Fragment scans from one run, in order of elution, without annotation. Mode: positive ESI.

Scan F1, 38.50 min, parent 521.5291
184.111 100
104.137 81
504.363 18
71.045 15
82.959 13
97.015 12
86.019 11
81.025 11
95.034 10
237.067 10

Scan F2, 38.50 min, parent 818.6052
184.015 100
759.563 29
635.576 8
186.019 6
146.837 5

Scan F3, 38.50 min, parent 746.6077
184.025 100
623.580 19
185.123 12
287.253 12
286.353 6
146.932 5
606.540 5
86.111 5
601.467 4
601.785 4

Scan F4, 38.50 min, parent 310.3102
101.090 100
58.925 58
56.974 38
97.040 32
275.312 27
149.160 27
83.039 22
135.027 19
111.047 17
292.296 16

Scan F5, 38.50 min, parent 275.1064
105.047 100
196.968 47
123.080 24
257.224 21
149.039 14
109.027 13
56.996 12
95.116 11
111.077 10
201.074 9

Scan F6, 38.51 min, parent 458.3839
308.231 100
203.167 50
181.109 48
109.147 28
153.093 21
198.985 19
70.975 17
120.978 15
315.171 13
73.915 13

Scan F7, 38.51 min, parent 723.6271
599.512 100
146.974 75
664.496 22
577.548 20
540.374 18
114.998 17
663.396 13
441.229 10
607.273 9
183.986 9

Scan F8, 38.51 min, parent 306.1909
99.062 100
88.070 29
259.937 18
113.013 13
245.847 11
73.009 10
54.921 10
264.271 9
262.308 8
113.914 7

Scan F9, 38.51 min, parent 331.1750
98.989 100
228.959 27
271.105 18
56.977 13
176.977 12
108.040 11
71.003 11
90.969 9
313.181 9
95.003 9

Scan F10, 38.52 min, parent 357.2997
286.999 100
72.985 77
90.960 60
56.986 38
80.919 32
135.101 30
99.067 30
286.250 29
339.353 29
83.079 28

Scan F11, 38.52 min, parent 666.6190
369.200 100
542.699 99
543.091 40
516.037 31
147.044 31
648.801 29
369.704 25
498.234 22
497.030 22
458.894 21

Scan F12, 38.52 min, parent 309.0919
58.985 100
123.055 38
56.964 16
213.056 8
117.149 6
95.123 4
137.090 4
109.136 4
84.972 4

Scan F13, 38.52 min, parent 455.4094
231.143 100
167.133 33
149.054 24
357.414 19
357.811 16
401.270 13
81.073 12
371.720 12
68.996 12
57.007 12

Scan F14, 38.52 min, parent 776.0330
510.943 100
468.874 68
542.997 67
715.970 64
426.783 59
578.992 57
384.813 49
514.783 47
606.044 36
441.758 28

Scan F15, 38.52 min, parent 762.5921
184.083 100
185.008 25
185.996 11

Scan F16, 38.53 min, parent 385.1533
227.038 100
225.022 75
358.788 49
240.993 34
239.079 33
300.992 27
298.941 24
297.045 23
167.085 22
221.148 21

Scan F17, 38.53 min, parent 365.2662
95.118 100
123.038 68
347.172 65
305.210 60
56.977 59
82.965 58
71.104 55
58.945 46
197.043 45
81.021 44

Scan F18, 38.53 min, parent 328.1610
239.034 100
221.019 66
98.964 24
225.126 23
234.161 8
229.096 6
91.070 6
227.150 5
69.028 5
154.027 4

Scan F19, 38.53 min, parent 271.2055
142.061 100
130.031 73
88.062 69
56.905 53
95.051 47
229.146 41
123.024 39
55.014 38
109.005 36
197.061 34

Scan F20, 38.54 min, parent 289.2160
99.009 100
271.234 42
120.973 33
228.965 27
123.098 24
85.110 23
175.123 20
95.133 19
172.979 18
270.914 18

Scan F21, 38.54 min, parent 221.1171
72.899 100
91.049 89
73.979 66
92.000 63
179.998 24
166.067 18
162.094 16
138.118 10
194.145 8
208.094 7

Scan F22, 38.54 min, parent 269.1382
98.998 100
100.019 61
228.119 42
54.925 42
56.905 41
158.181 38
71.041 37
84.974 21
55.967 15
103.043 14

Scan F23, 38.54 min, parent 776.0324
512.931 100
544.793 59
470.919 52
516.756 48
428.747 46
717.975 30
580.856 27
485.939 27
443.798 22
401.744 22

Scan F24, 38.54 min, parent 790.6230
184.127 100
185.050 23
186.056 10
86.044 6

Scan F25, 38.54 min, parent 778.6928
577.557 100
271.096 70
654.866 47
184.009 43
505.350 39
479.391 32
507.309 26
239.110 26
595.636 23
491.251 22

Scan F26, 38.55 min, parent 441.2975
99.023 100
352.171 31
158.950 13
381.298 12
181.082 12
70.988 8
83.079 6
135.071 6
153.038 6
139.143 6

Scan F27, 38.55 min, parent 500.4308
74.058 100
203.044 14
59.033 9
444.207 5
56.025 4

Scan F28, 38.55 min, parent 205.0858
149.837 100
149.008 96
120.148 77
177.858 71
122.087 71
150.160 65
132.886 60
160.161 54
146.004 51
124.005 47

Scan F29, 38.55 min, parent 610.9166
355.110 100
356.213 51
355.864 49
511.052 29
468.923 28
542.963 20
284.933 18
514.891 17
384.715 17
239.081 15

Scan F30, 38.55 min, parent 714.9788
425.825 100
509.949 76
578.053 73
440.871 73
467.803 69
383.899 59
513.851 52
604.991 43
541.890 42
482.895 41

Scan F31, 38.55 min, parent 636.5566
339.339 100
603.419 58
603.729 27
582.252 21
265.269 15
540.807 11
472.875 11
430.889 10
581.366 9
109.122 9

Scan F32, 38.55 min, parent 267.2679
56.993 100
123.063 31
109.106 27
69.041 23
149.056 20
97.120 20
95.071 19
133.117 17
121.063 17
207.088 16

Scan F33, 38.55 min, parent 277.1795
236.081 100
56.978 64
59.937 54
222.217 38
218.166 30
260.232 27
108.064 26
160.103 24
57.892 22
221.870 20

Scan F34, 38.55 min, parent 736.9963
658.864 100
511.018 65
426.756 46
619.640 33
483.762 27
553.249 26
468.772 24
585.043 24
384.839 22
620.091 22

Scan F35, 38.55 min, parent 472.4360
356.753 100
102.098 96
231.189 62
70.970 44
419.284 36
122.961 26
88.106 23
430.860 21
374.879 21
167.137 19

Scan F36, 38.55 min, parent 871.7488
184.076 100
871.739 99
81.096 52
577.499 51
578.775 47
574.480 42
576.327 32
598.536 31
573.533 28
209.220 26

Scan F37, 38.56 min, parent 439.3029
383.126 100
327.070 76
102.053 11
379.341 11
56.910 10
95.082 6
120.940 6
123.161 5

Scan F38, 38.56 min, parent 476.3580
239.151 100
225.040 85
221.074 81
298.997 78
369.170 75
295.118 75
149.003 63
167.016 54
381.311 27
281.063 16

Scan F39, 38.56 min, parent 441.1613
99.008 100
352.187 45
356.713 19
381.191 13
159.041 10
181.015 9
56.965 8
370.797 6
110.969 5
95.024 5

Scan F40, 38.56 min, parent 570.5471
272.263 100
94.995 90
225.200 58
85.011 56
82.982 55
67.036 43
71.036 42
123.164 41
121.156 33
68.998 33

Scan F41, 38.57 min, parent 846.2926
225.051 100
239.005 85
299.094 76
221.103 63
369.038 43
184.125 35
295.162 30
148.904 27
226.917 17
355.000 15

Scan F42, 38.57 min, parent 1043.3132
552.958 100
510.867 53
551.846 20
525.884 20
483.886 19
426.926 19
400.790 17
399.819 16
584.836 16
356.776 15

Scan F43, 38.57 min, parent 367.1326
101.015 100
198.088 82
197.065 54
58.898 10
56.962 9
353.680 8
353.985 7
350.210 6
353.189 6
85.097 5

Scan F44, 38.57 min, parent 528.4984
184.012 100
104.075 80
511.365 13
103.033 7
86.087 7

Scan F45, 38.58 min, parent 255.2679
56.976 100
199.141 66
97.086 54
95.074 47
69.001 47
83.042 44
109.110 37
195.107 33
181.111 32
54.969 30

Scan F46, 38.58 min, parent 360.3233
128.975 100
343.255 40
163.017 37
123.046 28
57.008 23
70.983 23
163.974 20
109.069 19
91.013 16
300.991 16

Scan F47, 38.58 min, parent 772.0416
239.045 100
221.086 53
225.075 53
295.093 46
299.078 41
183.982 28
368.999 26
167.024 21
149.061 15
227.012 15

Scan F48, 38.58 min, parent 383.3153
327.105 100
196.978 28
212.965 23
57.042 21
95.048 20
109.055 19
355.686 16
81.028 16
71.022 14
123.100 12

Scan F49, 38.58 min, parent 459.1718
383.341 100
158.996 84
225.053 58
239.058 53
226.053 52
149.005 51
300.073 50
222.188 36
240.059 33
167.005 30

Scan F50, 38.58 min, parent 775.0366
315.224 100
314.259 46
509.997 43
715.038 32
513.825 28
541.877 26
605.107 21
577.936 21
425.879 20
467.819 19

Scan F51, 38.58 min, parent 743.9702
538.932 100
620.885 88
511.833 79
496.818 76
412.756 41
454.795 40
469.567 31
184.066 27
427.777 24
525.905 22

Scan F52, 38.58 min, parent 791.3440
521.530 100
184.082 99
493.477 79
315.328 42
547.557 41
575.487 37
314.355 17
603.608 13
775.326 12
109.066 9

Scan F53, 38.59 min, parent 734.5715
183.992 100
185.014 14
185.987 5

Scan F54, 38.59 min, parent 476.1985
142.098 100
240.043 66
372.101 63
224.121 62
242.152 56
301.025 44
166.964 41
412.356 41
148.998 39
219.226 39

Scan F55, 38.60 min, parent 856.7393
184.074 100
673.561 82
561.506 66
559.495 43
797.441 31
597.415 30
147.032 21
85.943 21
93.017 20
673.984 16

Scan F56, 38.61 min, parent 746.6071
184.022 100
286.347 24
605.436 4

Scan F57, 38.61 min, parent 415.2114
119.145 100
120.071 60
345.921 12
72.984 6
146.968 6
129.005 5
216.158 5
202.038 5
123.113 5
90.988 4

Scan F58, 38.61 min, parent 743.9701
184.036 100
512.818 66
539.899 64
622.076 39
497.849 28
455.752 24
621.588 24
511.803 21
427.797 20
470.744 20

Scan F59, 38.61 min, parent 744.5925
184.067 100
184.956 17
621.381 11
517.501 9
495.480 8
622.914 8
146.983 7
489.381 6
467.466 6
523.443 6

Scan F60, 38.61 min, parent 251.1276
59.028 100
98.976 28
148.971 26
56.967 14
120.131 13
233.054 10
95.090 8
152.979 6
195.022 5
177.127 4

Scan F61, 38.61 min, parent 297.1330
227.092 100
224.975 41
56.994 36
283.012 28
54.914 27
90.984 25
72.970 24
81.040 20
85.088 17
229.057 17

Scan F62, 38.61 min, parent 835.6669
184.074 100
652.657 54
776.595 33
185.051 17
146.906 4

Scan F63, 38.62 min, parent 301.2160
133.094 100
255.284 99
283.059 97
173.052 94
109.144 93
159.064 93
56.920 67
135.078 65
70.884 65
147.187 63

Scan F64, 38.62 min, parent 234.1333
217.087 100
173.099 78
155.000 76
111.082 44
101.040 16
199.186 12
82.988 12
54.984 11
129.005 8
56.925 7

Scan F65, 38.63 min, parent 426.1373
355.820 100
229.061 38
383.806 28
270.939 16
101.046 14
355.037 9
348.942 7
271.262 6
349.344 5
288.939 4

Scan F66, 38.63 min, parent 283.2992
142.028 100
88.102 39
54.910 11
57.015 5

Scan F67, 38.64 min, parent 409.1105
228.951 100
270.999 80
71.094 7
352.897 7
238.924 6
97.075 6
348.989 5
382.770 5
230.931 5
100.974 4

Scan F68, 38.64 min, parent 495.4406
439.245 100
383.131 68
95.109 31
71.036 22
56.940 22
327.119 21
109.125 21
81.019 17
83.068 15
183.180 13

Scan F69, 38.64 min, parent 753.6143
184.045 100
185.012 27
186.021 11
570.552 7

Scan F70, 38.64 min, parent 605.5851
346.309 100
570.571 70
299.290 66
95.081 14
80.987 13
97.024 9
264.300 8
83.096 7
253.192 7
137.075 6

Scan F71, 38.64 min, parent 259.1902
122.996 100
56.928 64
101.044 62
111.096 53
55.004 50
217.102 47
241.177 47
82.946 47
189.091 42
128.955 40

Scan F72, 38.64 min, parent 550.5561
239.053 100
221.048 56
225.107 40
299.056 33
369.142 29
295.052 27
149.055 21
167.060 17
424.890 10
95.032 9

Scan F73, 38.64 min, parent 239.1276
221.110 100
90.941 56
56.977 54
44.954 43
88.942 39
105.031 31
95.070 23
133.084 22
123.011 21
83.046 18

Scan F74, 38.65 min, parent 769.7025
184.066 100
185.128 14
769.713 10
86.097 6
496.484 6
628.577 5
523.487 5
552.573 4
494.470 4

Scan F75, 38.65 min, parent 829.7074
183.995 100
646.506 66
299.183 41
563.457 22
770.516 21
550.482 14
285.204 11
185.006 10
287.257 9
86.057 8

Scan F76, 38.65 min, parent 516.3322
102.119 100
355.235 26
327.242 18
119.091 17
85.110 9
135.118 7
127.002 5
460.217 5
71.084 4

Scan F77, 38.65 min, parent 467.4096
94.998 100
71.017 77
56.920 62
85.069 59
80.999 54
155.026 42
67.024 29
183.169 28
123.108 24
68.963 23

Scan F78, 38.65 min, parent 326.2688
242.056 100
58.976 91
88.028 56
71.043 31
183.013 26
121.010 23
89.027 18
308.111 17
117.032 14
266.253 12

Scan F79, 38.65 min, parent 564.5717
120.945 100
522.683 61
536.940 47
83.019 46
96.954 36
71.013 31
494.676 30
223.178 26
137.021 26
210.752 25

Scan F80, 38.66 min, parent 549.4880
95.036 100
83.076 92
80.994 92
108.963 91
71.042 60
69.077 59
85.036 58
211.067 53
121.074 48
135.100 46

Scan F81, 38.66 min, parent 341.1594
99.038 100
72.958 80
91.046 63
324.965 28
56.940 17
54.897 15
71.077 10
95.133 8
85.089 8
81.069 7

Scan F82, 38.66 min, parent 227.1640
54.993 100
83.055 46
73.007 21
209.143 5
56.947 4

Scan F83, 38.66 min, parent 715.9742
510.879 100
384.724 84
468.867 82
426.655 62
578.930 59
514.856 55
605.966 49
542.854 44
356.817 37
483.788 32

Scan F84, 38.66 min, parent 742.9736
468.378 100
742.967 59
184.150 57
497.594 52
619.899 51
553.552 49
510.937 43
538.023 42
469.311 40
469.663 38

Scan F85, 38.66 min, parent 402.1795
98.995 100
225.138 53
296.075 40
226.139 39
100.056 31
239.128 31
240.129 28
221.059 22
222.078 19
299.970 18

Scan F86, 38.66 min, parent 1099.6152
314.332 100
490.964 42
508.988 34
440.950 34
786.416 16
491.395 11
427.040 5
472.739 4
786.034 4

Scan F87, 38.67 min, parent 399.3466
372.752 100
249.055 82
56.939 73
277.167 73
88.079 58
267.286 55
358.740 49
128.990 45
239.129 44
199.049 43

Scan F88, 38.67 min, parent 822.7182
184.085 100
74.078 24
639.538 5
763.536 4

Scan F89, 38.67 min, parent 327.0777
239.030 100
221.069 76
225.069 33
98.965 24
72.931 10
57.005 9
91.112 7
154.009 7
70.889 6
95.054 6

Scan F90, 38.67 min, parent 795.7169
184.074 100
185.086 13
523.290 4

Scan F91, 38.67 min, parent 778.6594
271.058 100
595.591 54
719.471 50
184.183 35
491.313 32
654.659 32
507.441 31
577.499 29
522.524 24
238.987 24

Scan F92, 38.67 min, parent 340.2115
57.016 100
249.098 67
227.218 59
213.271 57
100.069 54
267.117 45
164.988 42
199.105 38
71.007 35
83.015 34

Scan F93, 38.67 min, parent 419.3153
171.157 100
172.140 53
56.977 45
71.037 43
148.888 42
85.092 29
149.897 29
151.053 17
361.128 11
68.926 9

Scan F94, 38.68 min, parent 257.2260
257.226 100
56.985 38
109.092 15
108.000 15
81.054 15
71.091 14
142.108 14
54.976 14
183.067 13
69.073 12

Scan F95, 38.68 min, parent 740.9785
467.490 100
551.542 44
495.523 36
523.523 36
95.006 11
439.397 9
81.096 7
109.130 6
85.069 5
70.979 5

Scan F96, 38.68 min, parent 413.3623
301.149 100
357.783 60
111.083 49
56.960 43
189.156 39
385.778 36
70.934 32
146.999 26
202.069 25
170.923 23

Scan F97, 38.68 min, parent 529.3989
184.076 100
104.125 73
102.076 28
511.456 22
85.996 8
103.082 4

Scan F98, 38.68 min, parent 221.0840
148.976 100
73.019 16
91.087 13
177.056 7
74.976 7
92.981 6
163.035 5
209.021 5
95.057 4

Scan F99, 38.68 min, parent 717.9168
428.798 100
512.904 95
470.908 72
386.833 64
580.947 50
443.856 38
516.790 32
358.795 26
485.909 26
427.715 22

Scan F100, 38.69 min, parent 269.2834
99.068 100
54.911 28
57.009 12
83.093 6
81.036 6
97.028 5
95.054 5
69.041 5

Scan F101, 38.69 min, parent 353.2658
99.008 100
56.977 79
97.075 52
83.007 51
111.078 49
70.966 46
100.091 44
85.059 35
233.026 33
125.079 31

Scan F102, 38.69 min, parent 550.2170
384.722 100
426.804 68
468.923 44
356.738 38
510.890 16
238.965 10
239.955 8
223.117 7
240.998 7
222.054 6

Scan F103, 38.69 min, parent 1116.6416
314.354 100
786.250 44
491.015 38
441.061 19
508.795 15
509.240 13
780.459 12
369.195 12
968.257 11
301.018 11

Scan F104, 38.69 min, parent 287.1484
98.995 100
111.072 68
69.049 54
269.052 38
123.045 37
161.004 33
213.164 30
158.937 24
95.076 23
85.072 21

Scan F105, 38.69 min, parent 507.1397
123.124 100
382.043 77
423.692 61
353.787 52
123.995 37
479.958 31
412.041 23
490.330 21
465.724 18
478.476 13

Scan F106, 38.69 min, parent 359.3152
99.015 100
100.084 44
270.134 15
54.900 6
341.266 6
226.117 6
56.996 5
269.120 5
177.081 5
71.055 4

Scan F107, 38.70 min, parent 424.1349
99.042 100
352.166 12
282.888 6
56.974 6
239.026 6
354.112 5
364.184 4
132.990 4

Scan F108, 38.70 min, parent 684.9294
430.228 100
358.945 91
360.118 87
356.047 79
429.151 63
225.011 57
354.862 48
518.815 43
552.958 41
221.137 38

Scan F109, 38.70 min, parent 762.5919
184.084 100
185.121 24
186.029 10

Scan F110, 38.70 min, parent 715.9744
511.933 100
385.761 86
469.877 80
579.971 79
427.796 64
607.007 63
384.736 51
515.872 47
543.845 39
400.736 32

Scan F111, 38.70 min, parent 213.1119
68.984 100
99.017 64
57.077 53
54.949 41
141.028 36
83.038 28
107.064 23
126.133 20
81.047 20
127.069 19

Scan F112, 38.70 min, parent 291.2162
121.012 100
56.926 71
197.119 68
123.074 26
105.090 24
245.052 22
95.103 19
175.129 18
81.076 17
69.070 16

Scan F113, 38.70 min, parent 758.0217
184.107 100
552.968 17
298.999 13
359.036 9
356.875 8
384.741 8
426.846 8
468.882 7
510.834 6
414.981 6

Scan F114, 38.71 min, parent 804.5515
621.511 100
745.531 37
184.048 24
146.912 23
314.291 15
85.997 10
551.332 10
599.530 9
575.472 8
440.973 8

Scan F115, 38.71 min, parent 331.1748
99.014 100
56.966 17
107.993 16
91.040 13
95.061 11
70.986 10
69.024 9
81.017 9
271.041 7
177.092 7

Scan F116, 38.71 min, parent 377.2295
336.166 100
102.060 79
179.125 33
184.955 26
105.006 26
300.206 20
218.900 18
318.248 13
81.075 12
292.339 12

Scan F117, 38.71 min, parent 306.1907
98.995 100
88.052 25
164.982 9
113.145 9
161.900 8
288.348 8
135.980 7
85.069 6
111.053 6
89.014 6

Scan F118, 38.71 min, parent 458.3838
127.029 100
203.149 48
308.200 38
88.123 20
180.986 17
109.025 12
153.114 12
199.050 11
70.961 10
185.217 10

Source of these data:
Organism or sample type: Homo sapiens
Instrument: Orbitrap Eclipse
Study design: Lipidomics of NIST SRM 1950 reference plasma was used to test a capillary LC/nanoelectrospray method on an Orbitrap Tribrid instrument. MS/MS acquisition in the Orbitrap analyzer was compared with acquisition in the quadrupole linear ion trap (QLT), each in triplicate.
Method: MS/MS in quadrupole linear ion trap
Material: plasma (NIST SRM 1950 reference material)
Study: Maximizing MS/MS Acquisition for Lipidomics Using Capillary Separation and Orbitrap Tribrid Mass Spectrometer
